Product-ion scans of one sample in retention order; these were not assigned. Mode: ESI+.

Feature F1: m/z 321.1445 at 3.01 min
strong (>30%): 321.1453
medium (5-30%): 259.1442 289.1178 303.1332
weak (<5%): 99.0441 111.0440 124.0759 136.0757 145.1013 152.1437 157.1016 159.1171 173.0965 187.1116 201.0911 229.1225 234.1115 243.1110 245.1291 247.1437 257.1193 258.1138 260.1286 261.0869 261.1233 262.2169 271.1074 275.0990 275.1371 277.1182 277.1545 285.1215 289.0830 303.0953 303.1661 304.1188

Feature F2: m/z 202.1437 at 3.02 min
strong (>30%): 81.0701 93.0699 121.1013 123.1169 148.1121 149.0962 166.1228 167.1068 184.1333 202.1438
medium (5-30%): 79.0544 85.0649 87.0441 95.0855 105.0699 107.0856 109.1013 111.0441 121.0649 124.1122 125.0598 127.1117 131.0856 137.0961 139.1117 142.1227 160.0161
weak (<5%): 83.0493 84.0445 84.0809 97.0649 100.0758 128.0705 138.1277 156.0384 174.0916

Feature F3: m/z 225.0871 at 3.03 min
strong (>30%): 225.0874
medium (5-30%): 161.0711 164.0708 179.0818 181.0762 207.0768 207.1130
weak (<5%): 91.0544 93.0699 95.0492 105.0699 107.0857 109.0647 119.0855 121.0760 123.0804 124.0756 133.0758 134.0841 138.0914 139.0866 140.1432 147.0546 151.0756 154.1591 161.0964 163.0324 164.1074 165.0913 179.1171 180.0893 180.1028 181.0993 189.0666 193.1112 208.0976

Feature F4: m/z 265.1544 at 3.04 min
strong (>30%): 247.1443 265.1550
medium (5-30%): 219.1501 247.1096
weak (<5%): 124.0758 159.0806 162.0912 173.0963 176.1071 177.0908 177.1030 191.0820 204.1024 205.0998 219.1143 220.0969 220.1338 221.1294 229.1358 233.0923 233.1283 248.0919 248.1266

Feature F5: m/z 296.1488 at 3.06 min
strong (>30%): 250.1438 296.1465
medium (5-30%): 149.0963 165.0911 191.1068 192.1020 208.1334 238.1076
weak (<5%): 80.0497 91.0541 99.0441 105.0699 107.0856 111.0805 121.1012 131.0857 132.0809 133.0649 140.0706 160.0759 161.0963 163.1119 164.0709 172.1123 176.1071 178.0862 186.0763 190.1227 206.0814 218.1175 222.1131 223.1332 232.1336 254.1385 278.1011 278.1373

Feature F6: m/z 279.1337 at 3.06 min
strong (>30%): 279.1346
medium (5-30%): 233.1308 247.1082 261.1237 262.1076
weak (<5%): 95.0493 98.0602 119.0859 124.0759 145.1014 147.0919 159.0808 159.1174 161.0966 162.0913 173.0961 174.0912 176.1070 187.1119 188.1074 202.0861 202.1232 205.0856 215.1079 216.1019 218.1179 219.1159 220.0977 229.0973 233.0821 234.1115 235.1430 244.0974 261.0874 261.1589 262.1440

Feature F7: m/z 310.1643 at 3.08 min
strong (>30%): 310.1651
medium (5-30%): 88.0395 149.0963 165.0912 191.1068 192.1021 208.1334 250.1439 252.1231
weak (<5%): 80.0497 85.0648 94.0652 105.0699 107.0857 111.0807 131.0856 132.0810 140.0707 160.0759 161.0960 164.0934 172.1120 176.1074 178.0864 190.1225 200.1071 218.1177 220.0966 223.1333 232.1338 236.1279 246.1115 266.1585 268.1542 292.1188 292.1568

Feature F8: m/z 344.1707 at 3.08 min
strong (>30%): 202.1227 280.1541 326.1598 344.1704
medium (5-30%): 80.0497 108.0808 166.0864 174.1279 175.1118 203.1068 206.1178 214.1071 220.1335 230.1178 248.1282 262.1436 266.1385 276.1229 308.1486
weak (<5%): 95.0492 95.0855 119.0856 126.0550 140.0708 147.1168 152.0707 157.1012 161.0963 181.1100 185.0963 212.0911 234.1488 235.1334 250.1440 290.1369 294.1331

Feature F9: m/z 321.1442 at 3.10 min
strong (>30%): 321.1449
medium (5-30%): 261.1239 289.1184 303.0963 303.1334
weak (<5%): 83.0494 95.0491 124.0760 143.0859 145.1014 157.1019 159.0804 159.1170 171.1169 173.0963 187.1124 201.0908 211.1120 229.1235 243.1123 245.1295 247.1049 257.0898 257.1200 259.1436 260.1283 271.1078 275.0981 275.1367 276.1244 277.1542 285.1204 289.0832 289.1519 303.1697 304.1188

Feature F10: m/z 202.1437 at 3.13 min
strong (>30%): 81.0701 93.0700 121.1013 123.1169 148.1122 149.0963 166.1228 167.1068 174.0915 184.1333 202.1438
medium (5-30%): 79.0545 87.0442 95.0855 105.0700 107.0856 109.1014 121.0650 124.1121 125.0599 131.0856 137.0963 139.1118 142.1229
weak (<5%): 83.0493 83.0857 84.0445 84.0810 85.0649 95.0490 97.0649 100.0756 109.0646 127.1118 138.1277 156.0807

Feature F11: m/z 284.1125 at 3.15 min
strong (>30%): 266.1022 284.1130
medium (5-30%): 93.0702 107.0856 124.0759 136.0761 138.0919 151.0756 164.1071 170.0923 192.1019 194.1183 206.0796 210.1487 220.0962 224.1287 224.1652 238.1074 248.0924 252.0868 266.1461 266.1761
weak (<5%): 95.0493 98.0964 105.0699 133.0649 135.0807 149.0965 175.0755 177.0914 178.0865 220.1341 224.0923 234.1128 248.1392 248.1652

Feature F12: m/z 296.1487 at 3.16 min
strong (>30%): 250.1438 296.1491
medium (5-30%): 132.0809 149.0963 165.0912 191.1068 192.1019 208.1334 238.1075
weak (<5%): 80.0497 91.0543 93.0700 99.0441 105.0700 107.0856 111.0806 121.1013 131.0857 133.0649 140.0709 160.0759 161.0963 163.1120 164.0708 172.1119 176.1071 178.0863 186.0765 190.1226 206.0813 218.1177 222.1126 223.1331 232.1334 254.1387 278.1389

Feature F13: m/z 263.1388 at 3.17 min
strong (>30%): 263.1392
medium (5-30%): 104.0529 116.0708 120.0809 201.1389 231.1131 245.1293
weak (<5%): 81.0701 86.0967 109.0649 119.0859 124.0757 131.0854 143.0854 145.1017 147.0808 152.0573 157.1014 161.0964 171.1175 189.0899 189.1030 199.1106 203.0816 203.1197 205.0972 217.0982 217.1367 218.1175 219.1122 227.1202 231.0782 245.0958 245.1538 246.0754 246.1117

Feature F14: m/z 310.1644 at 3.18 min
strong (>30%): 310.1649
medium (5-30%): 88.0394 149.0963 165.0911 191.1068 192.1020 208.1334 250.1439 252.1230
weak (<5%): 80.0497 93.0700 94.0652 105.0700 107.0855 111.0805 131.0857 132.0809 133.0651 140.0708 160.0758 161.0962 172.1121 173.0965 176.1067 178.0862 190.1228 200.0915 200.1075 218.1180 220.0971 223.1332 232.1336 236.1278 268.1543 292.1190 292.1552

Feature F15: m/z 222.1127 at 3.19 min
strong (>30%): 204.1022 222.1128
medium (5-30%): 161.0838 176.1068 190.0863 204.1388
weak (<5%): 148.1121 152.0710 162.0907 176.1434 189.0784 204.0654

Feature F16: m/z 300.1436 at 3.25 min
strong (>30%): 236.1283
medium (5-30%): 107.0855 109.1015 130.0864 135.0808 140.0710 145.1015 147.1170 159.0804 173.0962 187.1080 190.1230 191.1067 201.0913 208.0972 208.1334 218.1176 219.1010 236.0939 254.1391 264.1234 282.0968 282.1334
weak (<5%): 81.0702 94.0653 96.0444 110.0604 136.0752 163.1120 176.1068 180.1020 200.1071 222.1123 226.1072 237.1128 282.1707

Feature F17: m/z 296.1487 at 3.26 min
strong (>30%): 296.1494
medium (5-30%): 132.0809 149.0963 165.0911 178.0861 191.1069 192.1020 208.1331 224.0918 238.1075 250.1065 250.1437 278.1028 278.1394
weak (<5%): 80.0498 93.0701 105.0700 107.0856 111.0804 136.0757 137.0794 160.0757 190.1225 197.0445 218.0813 218.1169 222.1126 222.1488 232.0973 232.1327 236.0909 236.1268 236.1638 254.1398 260.1278 278.1752

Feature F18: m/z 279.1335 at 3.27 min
strong (>30%): 147.0918 247.1080 279.1341
medium (5-30%): 188.1089 203.1184 229.0975 233.1312 234.1130 247.0712 247.1439 261.1238 262.1070
weak (<5%): 105.0702 119.0858 124.0755 131.0857 145.1012 146.0837 159.0802 163.0869 173.0957 175.1242 188.0923 190.1228 191.1068 202.1225 215.1070 216.1022 218.1178 219.1130 233.0818 235.1083 235.1453 243.1124 261.1596 262.1450

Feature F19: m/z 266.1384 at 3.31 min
strong (>30%): 248.1285 266.1391
medium (5-30%): 80.0499 95.0857 119.0857 133.1013 139.0390 192.1018 193.1227 199.0602 202.1229 206.0813 206.1174 216.1027 220.0974 220.1333 230.1172 234.0751 234.1120 248.0923 248.1668
weak (<5%): 94.0652 97.0286 126.0551 131.0857 145.1013 152.0709 166.0862 174.0917 174.1282 175.1120 176.1071 178.0866 188.1079 191.1068 204.1025

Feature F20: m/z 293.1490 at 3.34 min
strong (>30%): 275.1391 293.1501
medium (5-30%): 130.0864 136.0759 261.1234 275.1028 276.1228
weak (<5%): 119.0856 124.0758 138.0557 138.0915 150.0918 157.1013 159.0804 159.1166 162.0916 173.0953 201.0906 220.1336 229.1367 230.1179 230.1419 231.1505 232.1331 233.1302 243.1124 247.1030 247.1468 248.1281 249.1247 249.1604 257.1272 258.1125 261.0871 264.1228 275.1719

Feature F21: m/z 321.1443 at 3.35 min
strong (>30%): 321.1455
medium (5-30%): 243.1153 261.1230 271.1076 289.1181 303.0956 303.1331
weak (<5%): 107.0856 123.0805 124.0759 143.0858 145.1013 157.1014 159.0804 159.1166 173.0964 185.0961 187.1119 201.0905 211.1128 215.1078 229.0972 229.1225 231.1129 232.0972 245.1288 257.0900 257.1203 275.0975 275.1341 277.1548 285.1167 289.0847 289.1548 303.1690 304.1152

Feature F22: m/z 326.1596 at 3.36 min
strong (>30%): 280.1541 326.1601
medium (5-30%): 88.0394 94.0652 95.0856 126.0551 140.0707 166.0863 186.0762 203.1068 212.0919 216.1386 234.1489 262.1438 308.1491
weak (<5%): 82.0653 102.0549 108.0808 119.0857 141.0910 145.1014 148.1120 161.0961 175.1120 188.1068 191.1068 234.1133 244.1332 308.1132

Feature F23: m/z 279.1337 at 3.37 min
strong (>30%): 248.0918 279.1340
medium (5-30%): 163.0869 230.0813 247.1080 247.1444 261.1232 261.1599
weak (<5%): 124.0759 147.0806 147.0920 173.0954 174.0916 175.0876 187.1118 190.1227 202.0862 202.1234 215.1076 216.1028 217.0970 219.1129 233.1281 234.1126 235.1086 235.1445 243.1115 262.1081 262.1440

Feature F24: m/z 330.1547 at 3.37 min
strong (>30%): 93.0699 100.0393 121.1012 146.0449 164.0555
medium (5-30%): 75.0443 82.0289 111.0805 118.0499
weak (<5%): 79.0544 81.0701 91.0543 95.0492 139.1118 149.0965 167.1069 295.1166

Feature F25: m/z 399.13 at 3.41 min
strong (>30%): 111.0438 161.0965 173.0961 175.0754 187.0755 213.0914 215.1071 227.1067 229.0860 231.1006 243.1032 245.1166 247.0967 261.1106 271.0969 275.0915 289.1072 299.0915 303.0874 307.1195 317.1038 321.0966 335.1146 345.1347 353.1256 363.1056 363.1468 367.1078 381.1183 381.1708 399.1316
medium (5-30%): 157.1015 199.1114 257.1183 317.1384 345.0973

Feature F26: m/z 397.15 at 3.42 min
strong (>30%): 173.0960 187.1120 201.0915 213.0914 215.1067 227.1074 231.1015 243.1021 255.1017 259.0956 269.0815 269.1173 273.0755 273.1121 287.0909 287.1266 297.1120 301.1078 305.1040 315.1225 319.1245 333.0988 333.1340 343.1202 347.1227 351.1098 351.1453 361.0930 361.1327 365.1354 379.0981 379.1490 380.1365
medium (5-30%): 199.1117 217.0866 241.0865

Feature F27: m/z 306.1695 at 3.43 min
strong (>30%): 306.1700
medium (5-30%): 96.0808 246.1494 288.1250 288.1600
weak (<5%): 84.0810 122.0267 145.1014 148.0759 158.0812 160.0753 163.0761 176.1076 181.0867 202.0859 204.1022 209.0812 218.1177 228.1027 228.1389 232.0971 232.1340 242.0817 244.1712 246.1125 256.1340 260.1294 260.1647 261.1245 262.1808 274.1483 278.1389 288.0912 288.1964 289.1195 289.1538

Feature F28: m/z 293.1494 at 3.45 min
strong (>30%): 293.1502
medium (5-30%): 233.1302 247.1440 248.1283 261.1237 275.1387
weak (<5%): 122.0600 124.0757 126.0915 127.0392 152.0709 159.0802 159.1173 161.0963 167.0822 175.0993 177.1029 178.1096 187.0755 187.1116 201.1030 201.1250 202.0862 216.1035 217.1340 219.1131 229.1237 234.1127 243.1134 247.0978 249.1601 257.1266 258.1127 261.0879 275.1014 276.1230

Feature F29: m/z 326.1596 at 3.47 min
strong (>30%): 266.1386 280.1541 326.1598
medium (5-30%): 80.0497 88.0394 94.0651 95.0856 102.0550 126.0551 140.0707 152.0707 161.0962 175.1119 191.1067 202.1227 203.1068 212.0917 220.1336 248.1282 262.1440 308.1489
weak (<5%): 119.0856 133.1012 145.1012 157.1014 166.0866 173.0962 177.0910 185.0963 186.0762 193.1227 216.1382 230.1175 234.1488 290.1386 308.1130

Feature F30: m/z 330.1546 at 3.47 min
strong (>30%): 86.0966 93.0700 100.0394 121.1011 146.0449 164.0556 185.1650 256.1544 295.1177 313.1267
medium (5-30%): 75.0445 91.0543 115.0753 118.0499 119.0854 124.0760 149.0962 161.0967 179.0707 189.0910 196.0972 205.1230 207.1026 213.1593 231.1021 235.0971 238.1069 249.1121 266.1044 267.1238 270.1709 277.1076 284.1139 294.1011 295.0804 312.1052

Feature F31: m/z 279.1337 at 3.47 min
strong (>30%): 279.1341
medium (5-30%): 154.1592 163.0867 173.0954 219.1160 229.0984 234.1128 247.1081 247.1444 261.1231 261.1600 262.1076
weak (<5%): 105.0700 107.0856 119.0856 124.0760 131.0858 145.1013 147.0806 159.0804 161.0961 162.0915 187.1115 188.1071 190.1228 191.1071 205.0977 215.1071 216.1023 218.1186 219.1503 229.1334 233.0925 233.1182 233.1290 261.0853

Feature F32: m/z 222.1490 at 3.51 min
strong (>30%): 222.1491
medium (5-30%): 108.0808 122.0963 150.0915 176.1068 190.0859 194.1171 204.1016 204.1384
weak (<5%): 79.0545 80.0497 93.0700 99.0442 105.0700 106.0652 107.0855 108.0447 110.0964 123.0801 124.1123 133.1016 148.0754 148.1118 162.0547 162.0913 162.1277 163.0391 176.0708 176.1425 178.0868 178.1230 179.1069 190.1225 194.1540 204.0652 205.1226

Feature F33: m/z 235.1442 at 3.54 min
strong (>30%): 203.1180 235.1445
medium (5-30%): 217.1344
weak (<5%): 146.0840 175.1236 188.0944

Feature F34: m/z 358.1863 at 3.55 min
strong (>30%): 202.1227 262.1436 280.1541 340.1759
medium (5-30%): 80.0497 88.0394 108.0809 140.0706 166.0865 174.1278 181.1103 206.1176 220.1333 228.1233 230.1175 248.1279 322.1646
weak (<5%): 95.0493 95.0858 146.0963 154.0862 168.1023 175.1121 184.0609 203.1068 226.0713 234.1491 277.1072 290.1385 294.1680 295.1185 305.1010 308.1502 323.1133 340.1415 341.1235

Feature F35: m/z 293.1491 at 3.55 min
strong (>30%): 293.1502
medium (5-30%): 248.1282 261.1237 275.1387
weak (<5%): 84.0810 85.0286 124.0760 134.0802 136.0759 138.0913 140.0710 143.0859 145.1013 152.0701 159.0806 159.1170 173.0957 187.1111 188.1077 190.0864 190.1231 201.1027 201.1248 202.1241 204.1389 219.1153 220.0970 230.1176 233.1309 243.1133 247.0984 247.1466 257.1864 261.0873 275.1022 276.1230

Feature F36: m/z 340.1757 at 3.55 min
strong (>30%): 280.1542 340.1763
medium (5-30%): 94.0652 95.0856 102.0552 140.0706 166.0861 216.1383 234.1487 262.1082 262.1440 294.1701 304.1191 322.1297 322.1653 322.2018
weak (<5%): 88.0394 124.0755 173.0963 191.1065 200.0916 206.1174 226.1072 244.0968 248.0906 248.1282 266.1399 276.1243 276.1605 280.1206 290.1024 294.1344 304.1554 308.1131 322.0923 323.1136

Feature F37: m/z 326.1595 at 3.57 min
strong (>30%): 266.1385 326.1599
medium (5-30%): 80.0497 88.0394 95.0856 102.0551 126.0551 152.0706 161.0963 191.1068 202.1225 220.1335 230.1177 248.1283 262.1439 280.1539 308.1130 308.1490
weak (<5%): 94.0653 119.0856 140.0706 145.1014 157.1011 173.0962 174.0911 175.1120 177.0909 183.1130 193.1224 203.1066 212.0914 234.1134 258.1337 262.1088 280.1184 290.1385

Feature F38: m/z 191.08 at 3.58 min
strong (>30%): 147.0554 173.0713 173.0904 191.0820
medium (5-30%): 146.0796
weak (<5%): 145.1015

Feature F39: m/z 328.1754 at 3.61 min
strong (>30%): 178.0864 224.0921 296.1489
medium (5-30%): 94.0652 164.0706 206.0813
weak (<5%): 121.0648 130.0863 132.0808 292.1189 310.1276 311.1113

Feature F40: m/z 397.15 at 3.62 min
strong (>30%): 157.1011 173.0961 185.0963 189.0907 201.0911 203.1061 213.0916 215.1066 217.0856 227.1065 231.1018 241.0856 243.1010 245.1164 255.1024 259.0959 269.1176 273.0776 273.1090 287.0934 287.1284 301.1079 305.1027 315.0858 315.1230 319.1202 333.0988 333.1324 343.1183 347.1210 351.1053 351.1496 361.1307 365.1371 379.1057 379.1474

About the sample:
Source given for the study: environmental samples
Mass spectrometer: Q Exactive
Latitude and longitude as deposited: 34.85 N, 121.43 W
Extract: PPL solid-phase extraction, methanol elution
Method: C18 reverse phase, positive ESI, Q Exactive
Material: seawater dissolved organic matter
Study: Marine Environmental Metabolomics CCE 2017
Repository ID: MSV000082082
